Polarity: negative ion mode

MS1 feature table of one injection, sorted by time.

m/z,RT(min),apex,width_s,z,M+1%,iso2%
207.834,11.79,9.1e0,4,-,-,-
117.928,11.80,3.4e1,27,-,-,-
102.950,11.80,2.0e1,3,-,-,-
135.899,11.80,1.2e1,6,-,-,-
145.926,11.80,9.1e0,3,-,-,-
216.863,11.80,8.1e0,5,-,-,-
155.862,11.80,6.1e0,2,-,-,-
182.855,11.80,5.1e0,6,-,-,-
181.851,11.81,6.1e0,3,-,-,-
118.927,11.81,1.4e1,5,-,-,-
155.873,11.83,5.1e0,4,-,-,-
265.152,11.84,4.1e1,8,-,-,-
183.017,11.84,1.1e1,6,-,-,-
162.985,11.84,1.0e1,4,-,-,-
405.278,11.85,1.7e1,6,-,-,-
157.868,11.85,7.2e0,6,-,-,-
162.845,11.86,2.2e1,4,-,-,-
172.830,11.86,1.4e1,8,-,-,-
174.869,11.86,1.2e1,5,-,-,-
103.917,11.86,1.0e1,7,-,-,-
145.934,11.86,1.0e1,9,-,-,-
199.805,11.86,8.1e0,4,-,-,-
123.897,11.86,5.1e0,4,-,-,-
136.895,11.86,1.9e1,6,-,-,-
311.174,11.86,1.2e1,5,-,-,-
205.845,11.87,9.1e0,5,-,-,-
189.869,11.87,5.1e0,7,-,-,-
188.844,11.87,5.1e0,3,-,-,-
114.932,11.88,1.4e1,6,-,-,-
161.863,11.88,1.2e1,4,-,-,-
134.985,11.88,6.3e0,8,-,-,-
101.927,11.88,6.1e0,3,-,-,-
125.872,11.89,3.0e1,11,-,-,-
102.945,11.89,2.6e1,4,-,-,-
129.937,11.89,4.2e0,6,-,-,-
137.009,11.90,3.2e1,29,-,-,-
197.808,11.90,2.3e1,8,-,-,-
118.997,11.90,9.1e0,3,-,-,-
172.860,11.91,1.3e1,7,-,-,-
200.859,11.91,1.0e1,3,-,-,-
368.995,11.91,5.1e0,5,-,-,-
151.878,11.91,4.1e0,6,-,-,-
183.013,11.91,1.1e1,3,-,-,-
141.871,11.91,9.1e0,5,-,-,-
112.987,11.92,1.1e1,10,-,-,-
118.904,11.92,4.7e0,5,-,-,-
117.929,11.93,3.8e1,30,-,-,-
155.864,11.93,6.1e0,5,-,-,-
103.922,11.94,1.0e1,9,-,-,-
178.978,11.96,1.2e1,3,-,-,-
145.938,11.96,8.4e0,2,-,-,-
819.450,11.97,1.8e1,5,-,-,-
118.994,11.97,6.1e0,4,-,-,-
195.808,11.97,1.7e1,3,-,-,-
101.938,11.97,1.0e1,5,-,-,-
540.340,11.97,6.1e0,4,-,-,-
216.855,11.98,1.2e1,3,-,-,-
126.928,11.98,5.1e0,3,-,-,-
136.890,11.99,1.9e1,8,-,-,-
162.841,12.01,2.6e1,11,-,-,-
311.173,12.01,2.1e1,5,-,-,-
103.918,12.01,9.7e0,6,-,-,-
128.931,12.01,5.1e0,5,-,-,-
125.927,12.02,1.9e1,17,-,-,-
170.834,12.02,1.8e1,6,-,-,-
311.168,12.02,1.4e1,10,-,-,-
177.851,12.02,5.1e0,5,-,-,-
132.906,12.02,3.0e0,4,-,-,-
102.948,12.02,2.1e1,18,-,-,-
820.453,12.03,9.1e0,9,-,-,-
172.829,12.05,1.4e1,6,-,-,-
120.904,12.05,4.1e0,4,-,-,-
119.919,12.05,4.1e0,5,-,-,-
287.770,12.05,4.1e0,7,-,-,-
125.872,12.07,2.4e1,6,-,-,-
101.931,12.07,1.1e1,6,-,-,-
279.160,12.07,8.1e0,3,-,-,-
162.838,12.08,1.5e1,6,-,-,-
118.925,12.08,1.1e1,8,-,-,-
171.859,12.08,5.7e0,5,-,-,-
197.810,12.09,1.8e1,6,-,-,-
173.872,12.09,1.0e1,4,-,-,-
134.983,12.09,7.1e0,3,-,-,-
170.835,12.12,2.1e1,9,-,-,-
172.835,12.12,1.8e1,7,-,-,-
199.860,12.12,1.5e1,6,-,-,-
162.984,12.12,1.2e1,7,-,-,-
168.839,12.13,1.4e1,7,-,-,-
146.941,12.13,1.1e1,6,-,-,-
229.020,12.13,3.0e0,4,-,-,-
195.811,12.14,2.0e1,6,-,-,-
144.923,12.14,1.8e1,9,-,-,-
114.932,12.15,1.3e1,8,-,-,-
126.927,12.16,4.0e0,6,-,-,-
173.873,12.17,9.7e0,5,-,-,-
169.891,12.17,8.1e0,5,-,-,-
183.014,12.18,1.1e1,6,-,-,-
143.869,12.18,8.1e0,6,-,-,-
160.844,12.19,2.4e1,4,-,-,-
112.985,12.19,1.0e1,10,-,-,-
187.978,12.19,6.1e0,9,-,-,-
162.838,12.21,2.3e1,3,-,-,-
311.172,12.21,2.1e1,4,-,-,-
172.830,12.21,1.4e1,9,-,-,-
207.840,12.21,9.8e0,5,-,-,-
486.273,12.21,6.1e0,2,-,-,-
127.870,12.22,1.7e1,21,-,-,-
216.859,12.22,8.4e0,4,-,-,-
125.876,12.23,2.9e1,19,-,-,-
118.992,12.23,9.1e0,7,-,-,-
103.916,12.23,7.4e0,5,-,-,-
162.983,12.24,1.4e1,5,-,-,-
137.006,12.25,2.4e1,6,-,-,-
114.938,12.25,2.1e1,3,-,-,-
161.861,12.25,1.8e1,5,-,-,-
163.859,12.25,1.4e1,4,-,-,-
445.234,12.26,2.5e1,8,-,-,-
157.877,12.26,5.1e0,5,-,-,-
137.010,12.27,2.5e1,7,-,-,-
118.907,12.27,4.9e0,4,-,-,-
155.869,12.29,7.6e0,7,-,-,-
311.172,12.30,2.7e1,2,-,-,-
141.870,12.30,1.3e1,3,-,-,-
128.932,12.30,3.0e0,5,-,-,-
819.473,12.30,1.1e1,3,-,-,-
157.871,12.30,6.1e0,2,-,-,-
100.932,12.31,4.5e1,53,-,-,-
118.937,12.31,7.8e0,5,-,-,-
199.855,12.32,2.1e1,8,-,-,-
102.951,12.32,2.0e1,3,-,-,-
168.842,12.32,1.4e1,6,-,-,-
184.861,12.32,7.3e0,3,-,-,-
205.832,12.32,5.1e0,3,-,-,-
429.786,12.32,5.1e0,5,-,-,-
114.933,12.33,2.0e1,6,-,-,-
187.980,12.33,6.1e0,3,-,-,-
446.224,12.34,6.1e0,4,-,-,-
150.912,12.34,4.5e0,5,-,-,-
162.837,12.35,1.7e1,5,-,-,-
145.931,12.35,1.0e1,5,-,-,-
485.286,12.35,2.1e1,5,-,-,-
159.875,12.35,1.2e1,3,-,-,-
313.166,12.36,4.5e0,6,-,-,-
206.969,12.37,1.1e1,4,-,-,-
118.994,12.37,5.1e0,4,-,-,-
126.932,12.38,4.1e0,4,-,-,-
125.876,12.39,2.8e1,4,-,-,-
170.838,12.39,2.2e1,6,-,-,-
145.925,12.39,6.1e0,3,-,-,-
199.855,12.41,2.2e1,5,-,-,-
486.282,12.41,1.2e1,3,-,-,-
309.187,12.41,8.1e0,6,-,-,-
823.477,12.41,6.1e0,5,-,-,-
197.807,12.42,1.8e1,5,-,-,-
127.871,12.42,1.4e1,3,-,-,-
174.864,12.42,1.3e1,4,-,-,-
511.981,12.42,4.4e0,5,-,-,-
141.928,12.43,3.0e0,3,-,-,-
125.930,12.44,2.2e1,12,-,-,-
173.868,12.45,1.1e1,2,-,-,-
174.834,12.46,1.3e1,4,-,-,-
312.169,12.46,9.1e0,5,-,-,-
134.896,12.47,3.7e1,13,-,-,-
125.872,12.47,2.5e1,3,-,-,-
160.846,12.47,2.0e1,7,-,-,-
112.985,12.49,1.0e1,10,-,-,-
119.914,12.49,3.0e0,4,-,-,-
137.009,12.50,2.9e1,32,-,-,-
162.839,12.51,1.9e1,5,-,-,-
343.725,12.51,6.1e0,2,-,-,-
127.872,12.52,1.6e1,6,-,-,-
162.986,12.52,1.0e1,3,-,-,-
103.923,12.52,9.0e0,6,-,-,-
114.931,12.52,1.5e1,7,-,-,-
160.842,12.53,2.1e1,5,-,-,-
195.818,12.53,1.7e1,6,-,-,-
485.280,12.54,3.5e1,4,-,-,-
134.993,12.54,8.5e0,3,-,-,-
113.930,12.54,5.1e0,7,-,-,-
791.438,12.54,5.1e0,5,-,-,-
125.872,12.55,2.6e1,3,-,-,-
168.838,12.55,1.2e1,9,-,-,-
163.865,12.55,9.8e0,8,-,-,-
178.980,12.56,9.1e0,15,-,-,-
151.877,12.56,4.1e0,3,-,-,-
146.943,12.57,1.1e1,5,-,-,-
145.926,12.57,1.1e1,5,-,-,-
429.806,12.57,5.9e0,3,-,-,-
141.868,12.58,8.1e0,11,-,-,-
143.862,12.58,7.1e0,9,-,-,-
199.856,12.59,2.1e1,7,-,-,-
100.934,12.60,4.0e1,5,-,-,-
172.831,12.60,1.9e1,3,-,-,-
162.838,12.60,1.8e1,7,-,-,-
195.812,12.60,1.4e1,8,-,-,-
216.853,12.60,1.0e1,8,-,-,-
180.868,12.60,9.2e0,4,-,-,-
159.863,12.60,7.1e0,9,-,-,-
102.949,12.62,2.1e1,4,-,-,-
446.233,12.62,7.1e0,4,-,-,-
112.982,12.62,7.1e0,5,-,-,-
127.876,12.63,1.3e1,6,-,-,-
125.874,12.63,1.5e1,2,-,-,-
823.502,12.63,6.1e0,6,-,-,-
234.824,12.63,6.1e0,3,-,-,-
445.239,12.65,3.0e1,9,-,-,-
168.838,12.65,1.2e1,6,-,-,-
172.835,12.66,2.4e1,7,-,-,-
312.181,12.66,1.1e1,4,-,-,-
146.947,12.66,1.1e1,5,-,-,-
118.993,12.66,1.0e1,6,-,-,-
477.185,12.67,5.1e0,4,-,-,-
136.894,12.68,2.0e1,11,-,-,-
114.937,12.68,1.7e1,6,-,-,-
159.870,12.68,1.1e1,7,-,-,-
173.873,12.68,9.1e0,5,-,-,-
187.982,12.68,5.1e0,4,-,-,-
486.286,12.69,1.4e1,4,-,-,-
207.839,12.69,8.8e0,7,-,-,-
114.932,12.70,1.6e1,3,-,-,-
164.846,12.70,1.1e1,3,-,-,-
102.945,12.71,2.4e1,5,-,-,-
134.987,12.71,5.1e0,3,-,-,-
197.805,12.72,1.9e1,6,-,-,-
127.872,12.72,1.5e1,7,-,-,-
117.928,12.73,3.8e1,15,-,-,-
162.842,12.73,1.8e1,11,-,-,-
172.867,12.74,1.1e1,3,-,-,-
170.830,12.75,2.3e1,8,-,-,-
197.809,12.75,2.1e1,15,-,-,-
309.178,12.75,2.1e1,2,-,-,-
146.934,12.75,7.1e0,4,-,-,-
457.789,12.75,5.1e0,5,-,-,-
143.869,12.75,4.2e0,4,-,-,-
134.894,12.76,3.8e1,11,-,-,-
160.842,12.76,1.4e1,7,-,-,-
325.186,12.76,9.3e0,7,-,-,-
162.977,12.76,6.1e0,3,-,-,-
637.148,12.77,5.1e0,4,-,-,-
125.926,12.78,2.6e1,5,-,-,-
138.898,12.78,4.6e0,5,-,-,-
153.870,12.79,1.6e1,2,-,-,-
102.948,12.79,2.6e1,3,-,-,-
112.986,12.79,1.0e1,9,-,-,-
141.866,12.80,5.1e0,7,-,-,-
172.833,12.81,2.1e1,3,-,-,-
125.931,12.82,1.9e1,5,-,-,-
127.869,12.82,1.1e1,4,-,-,-
144.919,12.82,1.1e1,3,-,-,-
101.925,12.82,9.1e0,4,-,-,-
113.928,12.82,8.1e0,5,-,-,-
169.874,12.82,8.1e0,6,-,-,-
118.987,12.83,4.1e0,4,-,-,-
125.873,12.84,1.7e1,5,-,-,-
518.953,12.84,5.1e0,4,-,-,-
118.992,12.85,6.9e0,8,-,-,-
325.179,12.85,1.2e1,7,-,-,-
293.176,12.85,7.1e0,2,-,-,-
174.871,12.86,1.4e1,5,-,-,-
160.836,12.86,1.2e1,4,-,-,-
210.816,12.86,6.1e0,4,-,-,-
184.876,12.87,5.1e0,5,-,-,-
198.856,12.88,5.1e0,4,-,-,-
213.869,12.88,5.1e0,3,-,-,-
125.870,12.90,1.2e1,8,-,-,-
128.926,12.90,6.1e0,9,-,-,-
117.928,12.90,3.2e1,22,-,-,-
163.865,12.90,8.1e0,5,-,-,-
172.834,12.91,1.8e1,10,-,-,-
153.872,12.91,7.6e0,5,-,-,-
134.896,12.92,3.5e1,10,-,-,-
200.851,12.92,1.2e1,5,-,-,-
207.837,12.92,7.1e0,4,-,-,-
136.892,12.93,1.7e1,11,-,-,-
481.256,12.93,1.0e1,5,-,-,-
125.930,12.94,1.9e1,5,-,-,-
405.267,12.94,1.9e1,4,-,-,-
199.849,12.95,2.7e1,18,-,-,-
102.949,12.95,1.7e1,4,-,-,-
144.919,12.95,1.5e1,13,-,-,-
195.809,12.95,1.0e1,4,-,-,-
128.931,12.96,9.1e0,3,-,-,-
787.469,12.96,4.1e0,3,-,-,-
170.831,12.97,1.8e1,8,-,-,-
309.176,12.98,2.7e1,14,-,-,-
162.838,12.98,2.1e1,12,-,-,-
112.987,12.98,1.1e1,8,-,-,-
187.985,12.98,4.9e0,4,-,-,-
199.803,12.99,8.2e0,4,-,-,-
300.880,12.99,6.9e0,7,-,-,-
168.838,13.00,2.1e1,4,-,-,-
162.984,13.00,1.2e1,9,-,-,-
192.829,13.01,4.1e0,7,-,-,-
102.953,13.01,1.5e1,2,-,-,-
125.876,13.01,1.4e1,6,-,-,-
163.861,13.01,1.2e1,5,-,-,-
637.159,13.01,1.0e1,8,-,-,-
125.926,13.02,1.9e1,5,-,-,-
405.275,13.04,2.7e1,5,-,-,-
127.869,13.04,8.6e0,3,-,-,-
135.900,13.05,9.1e0,4,-,-,-
136.892,13.06,2.2e1,3,-,-,-
425.095,13.06,3.0e0,4,-,-,-
161.863,13.06,1.1e1,10,-,-,-
264.168,13.06,9.4e0,5,-,-,-
114.934,13.08,1.9e1,13,-,-,-
486.281,13.08,1.9e1,7,-,-,-
174.870,13.08,1.6e1,5,-,-,-
103.920,13.08,6.1e0,5,-,-,-
113.924,13.09,1.3e1,7,-,-,-
806.462,13.09,3.3e0,4,-,-,-
134.984,13.10,6.6e0,9,-,-,-
123.898,13.11,8.4e0,7,-,-,-
155.870,13.11,6.1e0,7,-,-,-
299.264,13.12,1.2e1,6,-,-,-
127.878,13.12,1.1e1,3,-,-,-
272.792,13.12,7.1e0,4,-,-,-
136.888,13.13,2.1e1,6,-,-,-
279.169,13.13,5.1e0,4,-,-,-
135.894,13.14,8.4e0,5,-,-,-
153.874,13.15,9.1e0,5,-,-,-
353.205,13.15,8.1e0,5,-,-,-
170.836,13.16,2.6e1,14,-,-,-
312.172,13.16,1.2e1,6,-,-,-
160.843,13.16,1.2e1,8,-,-,-
118.926,13.16,1.1e1,5,-,-,-
141.868,13.17,6.1e0,3,-,-,-
199.849,13.18,1.7e1,3,-,-,-
136.892,13.18,1.3e1,6,-,-,-
146.941,13.19,7.3e0,3,-,-,-
208.830,13.19,7.1e0,5,-,-,-
125.931,13.20,2.2e1,5,-,-,-
197.857,13.20,9.9e0,5,-,-,-
847.458,13.21,8.1e0,7,-,-,-
198.873,13.21,5.1e0,6,-,-,-
200.856,13.22,2.1e1,4,-,-,-
112.988,13.22,1.3e1,6,-,-,-
195.814,13.22,9.1e0,5,-,-,-
164.835,13.22,9.1e0,3,-,-,-
119.911,13.22,5.1e0,6,-,-,-
405.275,13.23,2.6e1,4,-,-,-
117.926,13.23,4.0e1,7,-,-,-
125.870,13.23,1.1e1,3,-,-,-
300.876,13.23,7.9e0,4,-,-,-
206.969,13.23,7.1e0,4,-,-,-
797.545,13.23,3.0e0,4,-,-,-
142.942,13.25,8.1e0,7,-,-,-
134.896,13.26,3.8e1,17,-,-,-
137.008,13.26,2.4e1,19,-,-,-
265.827,13.26,3.0e0,4,-,-,-
114.934,13.27,1.8e1,4,-,-,-
118.927,13.27,1.2e1,6,-,-,-
144.919,13.28,1.6e1,14,-,-,-
429.802,13.28,9.1e0,4,-,-,-
637.154,13.28,5.8e0,5,-,-,-
368.981,13.28,4.1e0,4,-,-,-
102.930,13.29,1.2e1,6,-,-,-
170.833,13.30,3.1e1,13,-,-,-
465.319,13.31,7.1e0,5,-,-,-
177.871,13.31,4.1e0,4,-,-,-
183.850,13.31,4.1e0,5,-,-,-
200.852,13.32,1.3e1,7,-,-,-
183.016,13.32,8.1e0,5,-,-,-
129.936,13.33,6.1e0,5,-,-,-
487.287,13.34,7.9e0,5,-,-,-
311.170,13.34,2.7e1,5,-,-,-
172.831,13.34,2.0e1,11,-,-,-
216.857,13.34,1.4e1,4,-,-,-
127.866,13.34,6.1e0,5,-,-,-
234.813,13.35,5.4e0,5,-,-,-
180.860,13.35,4.1e0,3,-,-,-
146.939,13.36,1.0e1,4,-,-,-
153.873,13.36,9.1e0,4,-,-,-
206.820,13.36,6.1e0,4,-,-,-
161.865,13.37,9.1e0,3,-,-,-
125.880,13.37,8.1e0,3,-,-,-
713.189,13.39,7.0e0,4,-,-,-
114.939,13.39,1.9e1,4,-,-,-
311.173,13.40,2.4e1,2,-,-,-
172.869,13.40,9.7e0,10,-,-,-
137.010,13.41,2.3e1,15,-,-,-
195.814,13.41,1.2e1,7,-,-,-
199.805,13.41,9.1e0,3,-,-,-
793.476,13.42,5.1e0,4,-,-,-
180.867,13.43,9.1e0,6,-,-,-
151.881,13.43,4.1e0,3,-,-,-
344.849,13.44,9.1e0,4,-,-,-
162.985,13.45,7.1e0,4,-,-,-
135.893,13.45,6.1e0,6,-,-,-
405.268,13.45,2.5e1,5,-,-,-
325.187,13.45,1.6e1,12,-,-,-
117.926,13.46,3.3e1,5,-,-,-
162.842,13.46,1.8e1,11,-,-,-
486.280,13.47,1.8e1,6,-,-,-
146.938,13.48,7.1e0,8,-,-,-
118.995,13.48,4.1e0,6,-,-,-
118.927,13.49,1.5e1,8,-,-,-
197.816,13.49,9.3e0,4,-,-,-
855.436,13.49,5.3e0,7,-,-,-
287.803,13.49,5.1e0,4,-,-,-
